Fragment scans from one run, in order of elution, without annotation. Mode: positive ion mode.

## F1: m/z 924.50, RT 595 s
901.3309(64)
901.4338(54)
907.7722(64)
909.0587(50)
909.3161(57)
909.5303(59)
910.2587(65)
910.5443(74)
911.4095(55)
912.3175(60)
912.5635(100)
914.8181(67)
916.0590(57)
916.5774(65)
918.5564(100)
920.5328(60)
921.4570(85)
922.0600(80)

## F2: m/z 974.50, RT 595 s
952.4900(43)
956.5432(45)
959.8000(45)
959.9791(49)
960.5976(53)
963.8387(47)
964.3356(82)
964.5957(97)
964.8370(50)
965.4475(42)
968.3400(52)
968.5806(42)
969.5562(45)
970.0162(47)
970.5783(75)
971.3278(100)
972.2811(42)
972.8453(43)

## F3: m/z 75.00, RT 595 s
52.0303(6)
53.0027(9)
53.0386(3)
55.0544(3)
56.0488(4)
57.0348(3)
58.0643(5)
59.0513(100)
60.0474(11)
60.0814(4)
61.0376(36)
65.0326(2)
69.0454(17)
70.0675(6)
71.0573(6)
72.0812(3)
73.0624(7)

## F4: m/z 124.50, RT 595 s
55.0548(8)
56.0502(8)
58.0658(83)
59.0503(29)
59.0729(19)
65.0387(19)
67.0494(10)
72.0819(14)
73.0656(10)
77.0383(8)
84.0418(10)
84.0812(11)
91.0540(11)
115.0636(8)
118.0880(100)
119.0925(12)
121.0344(15)
122.0976(8)

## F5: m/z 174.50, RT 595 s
69.0694(17)
84.9601(22)
103.0394(23)
105.0703(22)
118.0669(21)
119.0846(19)
123.1140(17)
130.0801(17)
132.0797(19)
133.0999(23)
135.0438(63)
146.0589(30)
148.0725(28)
149.0231(61)
162.1130(100)
163.0386(22)
163.1275(21)
171.1432(19)

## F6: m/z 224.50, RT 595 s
73.0653(22)
93.0702(27)
117.0695(20)
149.0233(95)
159.0630(75)
160.0685(22)
160.9883(24)
165.0548(28)
191.1490(20)
194.0979(20)
203.0601(32)
205.1578(100)
206.1643(22)
207.1710(20)
217.1045(26)
219.0554(24)
219.1763(21)
220.1805(39)

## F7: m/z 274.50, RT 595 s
57.0681(3)
85.0265(12)
104.1047(3)
121.0261(3)
149.0214(100)
150.0250(11)
160.9917(2)
183.1061(2)
201.0447(2)
205.0852(7)
225.0803(2)
227.0828(2)
227.1222(7)
229.1390(2)
253.1634(2)
255.1123(14)
258.1060(3)
259.1267(3)

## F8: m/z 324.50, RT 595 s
197.0759(4)
199.1247(5)
210.0919(6)
212.0954(8)
213.1045(4)
227.0829(12)
227.1165(18)
240.0910(11)
241.0975(9)
242.1033(5)
255.1145(100)
256.1187(27)
257.1234(7)
268.0836(4)
283.1090(17)
301.1200(92)
302.1211(21)
303.1193(4)

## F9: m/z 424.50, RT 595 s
112.8957(43)
133.0858(29)
149.0248(29)
177.1136(29)
185.1166(26)
295.1064(42)
297.1076(25)
299.1312(26)
341.0176(34)
377.1155(39)
393.0800(38)
407.1921(27)
408.2566(40)
409.0541(100)
409.1888(25)
410.0643(43)
413.1803(28)
415.2607(30)

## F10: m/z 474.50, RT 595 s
133.0860(30)
147.0658(35)
221.0809(28)
295.1010(40)
341.0166(100)
342.0195(35)
343.0149(23)
369.1268(24)
393.0791(34)
429.0926(76)
430.0905(34)
431.0920(31)
445.1204(92)
446.1200(44)
447.1174(43)
453.1678(39)
459.2839(27)
464.2034(29)

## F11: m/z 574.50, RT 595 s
89.0575(35)
133.0832(71)
177.1081(38)
221.0785(46)
383.0427(37)
547.3444(31)
551.2449(41)
553.2261(39)
553.3086(56)
555.2964(32)
557.3438(32)
560.3163(54)
560.4682(35)
561.3091(39)
562.3116(40)
564.3671(58)
567.2728(100)
569.2855(58)

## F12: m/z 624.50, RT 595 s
203.0031(30)
221.0839(32)
271.0282(23)
281.0576(19)
301.0380(56)
339.0708(18)
355.0714(58)
554.1902(28)
603.3565(21)
608.3840(23)
610.1886(100)
611.1955(55)
611.2857(26)
612.1766(42)
613.1855(19)
613.3224(48)
619.3945(40)
620.3834(34)

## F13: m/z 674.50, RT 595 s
202.9988(19)
301.0379(27)
355.0547(26)
355.1260(38)
429.0950(20)
516.9981(20)
554.1915(30)
575.1133(23)
634.1428(21)
652.4085(20)
655.3176(45)
657.3444(100)
658.3427(33)
661.0752(21)
663.4065(63)
664.4083(39)
669.3204(33)
671.3171(43)

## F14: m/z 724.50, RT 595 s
177.0995(12)
371.1009(14)
377.1050(12)
393.0866(13)
700.2811(9)
701.3772(100)
702.3832(51)
703.3763(27)
707.4512(35)
708.4519(14)
709.4207(10)
713.3286(17)
715.3540(28)
716.3511(9)
717.3696(29)
717.7640(8)
718.3871(14)
719.2491(11)

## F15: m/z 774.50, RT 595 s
751.2835(49)
751.9613(42)
752.4404(53)
757.3692(62)
758.2273(39)
758.3864(39)
759.2346(46)
759.3801(83)
760.2150(39)
760.3756(63)
760.4770(53)
760.9550(48)
761.3923(100)
762.4066(71)
767.2740(41)
770.9410(52)
771.8806(38)
772.8737(42)

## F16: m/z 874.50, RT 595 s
851.4872(66)
852.2767(73)
852.4808(84)
853.0530(59)
853.3007(90)
855.5059(81)
858.2680(48)
860.5151(69)
863.3032(57)
864.4943(100)
865.2957(61)
866.0363(57)
866.5377(63)
869.4538(58)
869.9371(97)
870.3011(49)
870.5043(95)
872.5283(69)

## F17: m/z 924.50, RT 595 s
901.0721(70)
904.5398(100)
904.7994(52)
905.2797(91)
906.0873(53)
906.5237(53)
906.7950(67)
909.0400(67)
909.3038(55)
909.5552(59)
911.3373(52)
912.5732(48)
913.1331(52)
914.8259(55)
918.3039(56)
920.0851(71)
922.5320(73)
922.8206(89)

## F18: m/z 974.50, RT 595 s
949.3190(72)
954.3572(70)
954.5955(84)
955.8325(74)
956.5464(64)
959.3267(66)
960.5842(78)
962.1151(68)
964.1028(92)
964.3414(100)
964.5996(69)
964.8369(59)
965.3490(61)
969.1349(82)
970.0836(75)
970.3401(98)
971.0812(61)
971.8235(65)

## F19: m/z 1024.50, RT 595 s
991.6143(54)
992.6230(58)
1000.6077(54)
1001.3650(58)
1002.0671(54)
1003.3534(92)
1005.5835(100)
1007.3405(97)
1009.6234(60)
1012.9777(70)
1013.0851(60)
1013.4133(54)
1014.0315(84)
1018.9226(68)
1019.3677(60)
1019.6313(56)
1020.1157(55)
1020.9033(64)

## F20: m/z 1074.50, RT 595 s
1054.3157(38)
1054.5868(58)
1054.8295(100)
1055.0780(84)
1055.3372(79)
1055.5878(60)
1055.8313(28)
1056.0922(24)
1060.3291(27)
1064.5688(33)
1064.8198(30)
1065.0696(33)
1065.3217(31)
1065.5620(28)
1068.2847(24)
1069.3297(31)
1069.5677(25)
1070.0723(31)

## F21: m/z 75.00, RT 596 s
51.0220(3)
53.0010(13)
55.0534(11)
56.0489(11)
58.0646(3)
59.0500(100)
60.0445(10)
60.0784(7)
61.0397(11)
62.0163(2)
69.0448(15)
70.0207(3)
70.0624(7)
72.0440(2)
72.0777(7)

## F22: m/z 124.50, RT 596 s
56.0498(14)
58.0647(89)
59.0494(43)
59.0724(22)
65.0383(27)
70.0667(9)
72.0801(15)
73.0646(16)
77.0380(20)
79.0544(15)
84.0855(11)
91.0529(12)
103.0555(11)
106.0676(8)
107.0792(12)
118.0865(100)
121.0304(15)
122.0941(10)

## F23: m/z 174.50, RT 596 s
55.0544(20)
70.0641(20)
73.0648(24)
105.0668(23)
107.0506(26)
120.0796(24)
121.0319(21)
133.0635(25)
135.0458(28)
135.1048(30)
141.0693(25)
146.0618(24)
149.0220(100)
161.0964(24)
162.1113(98)
163.0359(31)
164.1427(21)
171.1142(21)

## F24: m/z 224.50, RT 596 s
73.0632(46)
91.0516(24)
121.0280(20)
131.0997(21)
145.0981(21)
149.0213(75)
157.0967(22)
159.0619(48)
160.9884(28)
165.0525(33)
177.1203(22)
205.1572(100)
207.1653(21)
215.1278(21)
217.1056(34)
219.1734(26)
220.1827(40)
222.1109(23)

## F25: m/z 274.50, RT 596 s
57.0696(4)
85.0286(14)
121.0291(5)
149.0236(100)
150.0267(14)
160.9915(3)
201.0488(2)
203.1049(3)
205.0844(7)
217.9913(2)
225.1612(2)
227.1258(9)
230.0752(2)
232.0688(3)
252.1612(4)
255.1136(14)
258.1147(4)
270.2788(3)

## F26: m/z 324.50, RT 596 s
199.1248(6)
210.0929(7)
211.0886(5)
212.0997(7)
227.0837(8)
227.1189(21)
228.1261(5)
240.0895(11)
241.0997(10)
255.1149(100)
256.1170(23)
257.1280(6)
283.1082(17)
301.1195(93)
302.1208(24)
303.1328(4)
311.1430(4)
321.1356(4)

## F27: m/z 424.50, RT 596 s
112.8951(31)
149.0223(26)
185.1142(31)
239.1551(43)
287.1376(26)
301.1153(33)
341.0229(26)
377.1165(28)
385.1836(35)
403.1913(28)
405.3556(31)
407.1906(26)
409.0547(100)
409.1828(70)
414.2644(30)
415.2612(27)
416.2618(44)
421.2435(30)

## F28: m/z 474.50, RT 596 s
147.0642(27)
207.0315(18)
281.0506(28)
341.0182(100)
342.0192(18)
343.0147(32)
393.0857(21)
429.0904(49)
430.0889(24)
431.0839(25)
443.2946(23)
445.1199(83)
446.1204(29)
453.1583(19)
453.2155(29)
459.1651(20)
464.2019(19)
465.1949(25)

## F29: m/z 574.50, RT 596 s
89.0603(28)
133.0879(56)
177.1125(35)
191.0702(29)
221.0807(63)
479.1287(35)
551.2496(32)
551.3121(51)
551.6749(36)
553.2884(55)
554.1923(49)
555.2476(28)
557.3320(44)
560.3293(59)
564.3611(62)
565.2620(76)
567.2749(100)
569.3058(80)

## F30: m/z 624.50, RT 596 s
133.0863(28)
203.0016(45)
221.0825(60)
281.0529(23)
301.0356(71)
339.0679(30)
355.0686(100)
356.0720(29)
554.1866(45)
603.3635(30)
607.4074(24)
609.2993(30)
610.1818(93)
611.1950(39)
612.1836(35)
613.1914(32)
613.3268(64)
619.3923(38)

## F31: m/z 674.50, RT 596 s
133.0855(18)
301.0411(14)
355.1240(36)
429.0928(17)
554.1905(20)
575.1125(21)
650.4153(16)
655.3218(51)
657.3469(100)
658.2272(14)
658.3602(34)
659.3428(26)
661.3125(24)
663.4160(68)
664.4261(36)
669.3198(34)
671.3274(57)
672.3424(17)

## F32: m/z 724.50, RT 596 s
177.0891(10)
377.1142(9)
393.0856(9)
699.2878(13)
701.3770(100)
702.3701(34)
703.3804(22)
707.4465(28)
709.4451(13)
710.4474(9)
713.3453(19)
714.3346(10)
715.3594(31)
716.3549(15)
717.3622(18)
717.4584(8)
718.3789(10)
722.4279(10)

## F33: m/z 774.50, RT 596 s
752.4319(41)
757.3720(54)
758.2313(59)
759.3672(100)
760.2319(41)
760.4633(31)
760.9578(36)
761.3857(62)
762.2333(29)
762.3916(43)
763.4053(35)
764.4377(33)
766.4728(35)
768.4817(30)
770.4730(29)
770.9366(43)
771.3742(31)
771.4398(42)

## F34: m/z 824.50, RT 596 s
795.8416(43)
803.4066(93)
804.4685(100)
805.0110(51)
805.4207(54)
805.5060(59)
806.3889(90)
806.9570(54)
809.3464(54)
811.5041(54)
815.4490(57)
815.9255(54)
816.9335(40)
817.4500(55)
818.4789(53)
818.9078(50)
821.3238(55)
824.4926(69)

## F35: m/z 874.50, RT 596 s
852.2847(33)
852.4691(39)
853.0298(49)
853.2824(34)
854.8008(34)
855.3637(33)
856.7653(38)
859.8491(32)
860.7368(41)
861.4926(54)
862.3897(31)
862.7274(34)
867.2593(34)
867.5151(47)
869.3280(51)
869.4705(100)
871.1526(31)
872.5333(45)

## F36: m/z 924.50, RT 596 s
866.2872(79)
900.3078(80)
901.5400(97)
902.8104(81)
903.3974(95)
904.0660(86)
905.0568(100)
907.2584(73)
907.8176(70)
908.0681(97)
908.8127(94)
909.0589(78)
911.5583(73)
913.3690(73)
913.7905(76)
916.2900(73)
918.3241(79)
919.3057(97)

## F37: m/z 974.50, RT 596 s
939.5814(46)
944.9700(43)
946.3158(49)
951.8201(60)
953.8678(48)
954.5165(43)
958.3423(70)
958.5477(41)
959.3289(50)
963.8505(58)
964.1038(53)
964.3589(83)
964.5984(100)
964.8578(63)
968.8635(43)
971.8663(52)
972.4126(43)
972.5754(62)

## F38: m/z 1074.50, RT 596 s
1054.3120(32)
1054.5825(65)
1054.8337(80)
1055.0814(100)
1055.3323(97)
1055.5845(71)
1055.8400(54)
1059.5663(36)
1060.5667(29)
1060.8298(42)
1064.0698(33)
1064.5745(40)
1064.8280(44)
1065.0844(37)
1065.3267(40)
1065.5867(31)
1066.3243(29)
1070.0770(32)

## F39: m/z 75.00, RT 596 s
53.0017(15)
53.0383(2)
54.0079(3)
55.0522(8)
56.0484(4)
58.0639(10)
59.0498(100)
60.0436(7)
60.0779(3)
61.0266(4)
61.0379(14)
69.0418(20)
70.0669(10)
72.0798(3)
73.0680(8)

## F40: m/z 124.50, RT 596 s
58.0641(92)
59.0483(35)
59.0703(27)
65.0376(15)
70.0639(10)
72.0815(10)
73.0635(18)
79.0511(13)
84.0808(10)
91.0518(12)
107.0799(11)
109.0614(10)
114.0894(13)
117.0634(15)
118.0846(100)
119.0878(14)
121.0284(10)
122.0950(12)

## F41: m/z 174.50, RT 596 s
59.0489(31)
70.0652(27)
73.0632(29)
81.0694(32)
91.0525(34)
93.0638(28)
103.0403(26)
105.0684(24)
107.0484(31)
119.0514(23)
135.0411(59)
135.0968(35)
149.0223(64)
157.0869(24)
160.0977(43)
162.1107(100)
163.0351(24)
170.0935(45)

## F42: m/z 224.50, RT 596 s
73.0629(55)
79.0518(22)
91.0528(21)
93.0682(30)
121.0287(19)
129.0647(23)
145.0981(24)
149.0212(100)
159.0654(36)
160.9913(35)
165.0552(32)
177.1274(22)
181.0910(27)
203.1413(18)
205.1579(89)
207.1566(26)
217.1082(22)
220.1861(21)

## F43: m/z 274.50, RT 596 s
57.0706(3)
85.0288(18)
112.8952(2)
119.0867(3)
121.0286(7)
133.0936(2)
147.0821(3)
149.0246(100)
150.0268(15)
160.9913(2)
199.1280(3)
201.0472(2)
205.0882(5)
212.0950(3)
227.1239(6)
255.1157(7)
257.1402(2)
258.1171(2)

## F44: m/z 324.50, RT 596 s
199.1223(6)
210.0905(6)
211.0889(5)
212.0950(7)
214.1071(6)
227.0810(8)
227.1179(21)
228.1008(6)
240.0886(12)
241.0980(6)
255.1134(100)
256.1167(22)
257.1266(7)
283.1074(12)
301.1211(89)
302.1208(25)
303.1239(5)
317.1214(6)

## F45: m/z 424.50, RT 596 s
112.8937(55)
133.0847(42)
149.0221(59)
185.1161(36)
207.0299(42)
221.0820(44)
273.1205(35)
295.1051(44)
378.1088(33)
401.2303(44)
404.1395(36)
407.1724(43)
409.0551(100)
409.1759(68)
411.1989(68)
415.2614(97)
416.2667(35)
421.2315(47)

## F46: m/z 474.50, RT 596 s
133.0862(19)
147.0647(34)
207.0325(20)
221.0832(36)
281.0524(19)
341.0159(92)
342.0161(37)
393.0861(24)
429.0833(69)
430.0833(24)
431.0853(20)
445.1201(100)
446.1205(50)
447.1149(35)
453.1602(27)
458.2900(23)
459.1746(21)
462.1537(25)

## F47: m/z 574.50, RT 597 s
89.0581(62)
133.0852(80)
177.1116(54)
221.0800(79)
383.0393(50)
393.0866(39)
551.2427(54)
551.3038(68)
553.2634(61)
558.2988(66)
559.3251(54)
560.3196(87)
563.2488(58)
564.3661(70)
565.2701(49)
567.2795(100)
569.2899(99)
571.2983(59)

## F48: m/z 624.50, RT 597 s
202.9999(38)
221.0815(32)
271.0303(20)
301.0368(62)
315.0567(22)
339.0709(21)
355.0691(65)
554.1849(43)
604.3537(29)
608.3704(25)
609.3007(20)
610.1813(100)
611.1804(54)
611.3167(37)
612.1802(47)
613.3257(26)
619.3909(37)
620.3857(41)

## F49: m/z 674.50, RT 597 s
301.0395(42)
355.0574(24)
355.1258(29)
429.0924(27)
554.1814(29)
575.1169(22)
634.1330(20)
652.4141(22)
655.3417(28)
657.3428(98)
658.3565(31)
661.0842(21)
663.4175(100)
664.4180(42)
667.2653(20)
669.3129(24)
670.3132(23)
671.3259(56)

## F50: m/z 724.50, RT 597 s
699.2789(13)
700.2817(12)
700.7792(8)
701.3726(100)
702.3724(43)
703.3724(25)
707.4417(33)
708.4407(18)
711.2520(8)
713.3348(14)
715.3571(30)
716.3422(16)
717.3666(28)
718.2610(10)
718.3970(10)
720.2898(8)
721.4102(9)
722.3983(8)

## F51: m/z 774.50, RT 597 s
755.3155(27)
757.3591(64)
758.2283(40)
758.3520(25)
759.2383(31)
759.3727(100)
759.8987(24)
760.2372(37)
760.3852(33)
760.4681(29)
761.3850(64)
762.3865(38)
764.4274(29)
768.8946(24)
770.9428(29)
771.2947(29)
771.4462(29)
772.4763(28)

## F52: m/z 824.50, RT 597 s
796.2368(74)
801.3862(55)
803.3975(98)
803.8987(100)
804.4967(75)
805.0035(62)
805.4283(89)
806.4095(98)
809.3300(71)
814.9464(61)
815.4321(81)
815.7176(57)
816.1080(79)
816.3121(75)
816.9043(55)
818.8613(57)
819.2993(62)
821.7551(51)

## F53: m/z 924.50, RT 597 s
904.3242(80)
904.5781(76)
905.3162(71)
905.5626(61)
905.7631(56)
907.2786(65)
909.0699(65)
909.3081(86)
911.5424(54)
912.0663(61)
912.2861(63)
912.5505(60)
912.8042(71)
913.5327(54)
916.2930(100)
919.3422(54)
919.5570(75)
920.3062(60)

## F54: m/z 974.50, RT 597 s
952.3335(79)
955.3564(52)
956.3013(77)
958.0857(51)
958.5647(55)
958.8256(53)
959.3716(69)
960.8246(63)
960.9868(53)
961.3633(61)
964.1663(49)
964.5963(63)
967.1160(63)
968.3467(59)
968.6073(57)
968.8195(100)
969.8512(66)
970.3463(82)

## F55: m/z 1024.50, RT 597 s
991.8535(69)
1001.6118(72)
1002.8649(72)
1005.3816(64)
1005.5010(71)
1006.3186(64)
1009.4874(100)
1011.3063(77)
1013.8882(62)
1014.0896(80)
1015.0798(80)
1017.4327(72)
1019.8625(98)
1020.3849(62)
1020.6100(80)
1021.3605(64)
1021.5343(67)
1022.8273(98)

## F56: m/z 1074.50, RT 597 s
1054.0648(28)
1054.3137(33)
1054.5740(46)
1054.8286(75)
1055.0839(100)
1055.3433(71)
1055.5793(76)
1055.8373(42)
1056.0752(30)
1059.3336(31)
1060.5806(33)
1064.3208(28)
1064.8271(32)
1065.0948(22)
1065.3237(37)
1065.5825(33)
1069.5660(33)
1070.0660(29)

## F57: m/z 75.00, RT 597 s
51.0235(2)
53.0015(11)
53.0394(5)
55.0556(4)
58.0633(14)
58.8730(6)
59.0515(100)
60.0483(11)
61.0367(19)
65.0381(3)
69.0466(20)
70.0433(4)
72.0804(7)

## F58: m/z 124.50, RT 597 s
58.0639(68)
59.0480(18)
59.0712(20)
65.0376(12)
67.0516(9)
72.0801(12)
73.0622(15)
77.0345(6)
79.0511(6)
84.0442(6)
84.9560(5)
95.0782(7)
103.0536(5)
107.0796(5)
118.0836(100)
119.0867(11)
120.0795(6)
121.0265(7)

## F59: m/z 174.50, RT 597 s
73.0646(26)
91.0560(28)
105.0696(28)
115.0552(35)
117.0608(25)
118.0862(28)
130.0652(35)
135.0444(57)
135.1087(33)
149.0233(90)
156.0768(28)
158.0956(27)
162.1142(100)
163.0386(39)
163.1185(41)
168.0799(30)
171.1024(31)
172.0975(40)

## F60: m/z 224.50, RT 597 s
73.0654(35)
91.0572(20)
93.0706(20)
133.0988(25)
149.0242(100)
159.0665(31)
165.0542(27)
166.0667(27)
173.0794(22)
177.1292(26)
179.0708(19)
205.1588(74)
207.1609(33)
211.1332(39)
215.1313(20)
217.1083(29)
218.2165(28)
220.1850(33)

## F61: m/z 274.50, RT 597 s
57.0701(2)
85.0294(12)
121.0293(4)
149.0244(100)
150.0284(12)
161.0979(3)
199.1216(2)
205.0878(8)
227.1296(8)
239.1568(2)
253.1814(2)
255.1130(9)
258.1157(3)
265.1469(3)
270.1704(2)

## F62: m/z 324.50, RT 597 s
210.0831(5)
212.0996(7)
216.0986(5)
227.0792(6)
227.1138(19)
228.1170(5)
240.0889(7)
241.0953(11)
242.1037(4)
254.1068(5)
255.1112(100)
256.1109(21)
257.1201(8)
268.0833(5)
269.0437(4)
283.1064(14)
301.1169(56)
302.1191(11)

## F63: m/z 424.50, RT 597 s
133.0845(35)
185.1178(64)
207.0354(78)
221.0851(60)
305.1518(36)
341.0285(39)
385.1482(40)
403.1107(48)
405.1744(36)
407.2259(63)
409.0565(100)
409.1862(62)
410.0575(55)
410.1931(41)
411.2014(57)
413.2575(49)
414.3250(50)
415.1204(40)

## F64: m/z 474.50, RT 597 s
207.0298(28)
221.0852(42)
295.1027(43)
341.0202(100)
342.0179(42)
343.0167(31)
393.0818(30)
429.0920(94)
430.0891(38)
445.1178(99)
446.1270(58)
447.1286(42)
453.2130(43)
459.2852(35)
463.1572(34)
463.2309(32)
469.2032(38)
470.2559(28)

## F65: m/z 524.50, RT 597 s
89.0596(30)
133.0858(37)
147.0653(25)
177.1133(22)
281.0527(100)
282.0547(26)
283.0535(19)
299.0628(17)
415.0406(27)
503.1118(29)
503.3072(16)
504.1060(18)
505.1045(19)
507.2784(21)
519.1375(27)
520.1456(23)
520.3316(21)
521.1539(15)

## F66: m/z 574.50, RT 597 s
89.0600(51)
133.0851(75)
221.0817(48)
283.1793(35)
303.0845(39)
347.2205(50)
547.3281(41)
551.2451(56)
553.2612(39)
558.3066(38)
560.3188(64)
561.3085(50)
562.3420(45)
563.2415(61)
564.3541(79)
565.2798(35)
567.2896(100)
569.2915(84)

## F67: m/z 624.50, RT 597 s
203.0008(22)
221.0802(28)
271.0255(19)
301.0367(39)
315.0493(17)
355.0654(54)
356.0688(17)
554.1769(30)
603.3439(18)
606.3724(18)
607.3228(16)
610.1785(100)
611.1794(65)
612.1740(40)
613.1801(18)
613.3146(26)
619.3786(20)
620.3750(26)

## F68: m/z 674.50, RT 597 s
133.0876(15)
177.1128(18)
301.0399(23)
355.0557(17)
355.1286(24)
501.0189(21)
554.1847(17)
575.1195(18)
634.1378(18)
655.3314(24)
656.3301(17)
657.3437(100)
658.3486(18)
659.3628(23)
663.4169(51)
664.4099(45)
669.3137(22)
671.3332(32)

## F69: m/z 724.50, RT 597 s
377.1060(10)
393.0830(11)
698.7792(11)
699.2744(19)
699.7821(13)
701.3671(100)
702.3724(31)
703.3777(26)
707.4424(40)
708.4333(24)
709.2419(9)
713.3335(17)
715.3508(38)
716.3701(10)
717.3568(23)
718.3659(13)
721.3906(10)
722.4029(16)

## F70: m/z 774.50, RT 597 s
752.4478(57)
755.3184(37)
757.3654(57)
758.2009(48)
758.3752(45)
759.3721(100)
759.8735(35)
760.4670(58)
761.2182(40)
761.3972(88)
762.4118(52)
763.3582(42)
766.4681(44)
767.2178(39)
770.2380(37)
770.9343(40)
771.2826(39)
771.8945(40)

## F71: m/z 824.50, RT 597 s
798.0101(30)
801.3886(60)
803.4079(100)
803.8981(30)
804.2343(32)
804.4533(82)
805.4241(78)
805.4979(32)
806.4156(54)
806.7346(44)
808.8446(40)
814.9622(34)
815.4334(65)
816.4797(37)
818.4637(49)
818.9386(30)
821.7552(43)
822.4788(30)

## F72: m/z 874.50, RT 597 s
850.4451(43)
852.2637(69)
852.4583(88)
852.6894(59)
854.2936(43)
854.5151(56)
855.5028(49)
856.7802(45)
857.9222(48)
861.5237(58)
862.4894(43)
866.7258(45)
868.4600(46)
869.4417(50)
869.9350(100)
871.4807(50)
871.9657(43)
872.3136(45)

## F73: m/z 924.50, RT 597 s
862.2693(57)
904.3234(56)
904.5428(56)
904.7662(75)
905.0647(74)
905.5548(88)
908.0549(56)
908.3092(62)
908.8071(68)
909.0715(98)
909.3192(56)
909.4591(56)
912.2789(100)
912.5463(60)
913.4910(54)
914.4720(64)
918.8317(89)
922.0048(52)

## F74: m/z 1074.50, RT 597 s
1054.5686(68)
1054.8221(97)
1055.0773(100)
1055.3270(73)
1055.5682(67)
1055.8318(30)
1060.0676(29)
1060.3287(29)
1060.5714(40)
1064.0592(34)
1064.3059(32)
1064.5756(28)
1064.8165(36)
1065.0693(43)
1065.3273(40)
1065.5802(58)
1065.8287(34)
1066.0714(28)

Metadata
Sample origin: Homo sapiens
MS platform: TripleTOF 5600+
Sample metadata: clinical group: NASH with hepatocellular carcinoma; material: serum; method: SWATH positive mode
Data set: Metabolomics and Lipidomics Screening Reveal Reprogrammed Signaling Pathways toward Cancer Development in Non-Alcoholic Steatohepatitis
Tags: NASH, HCC, Cancer, Metabolomics
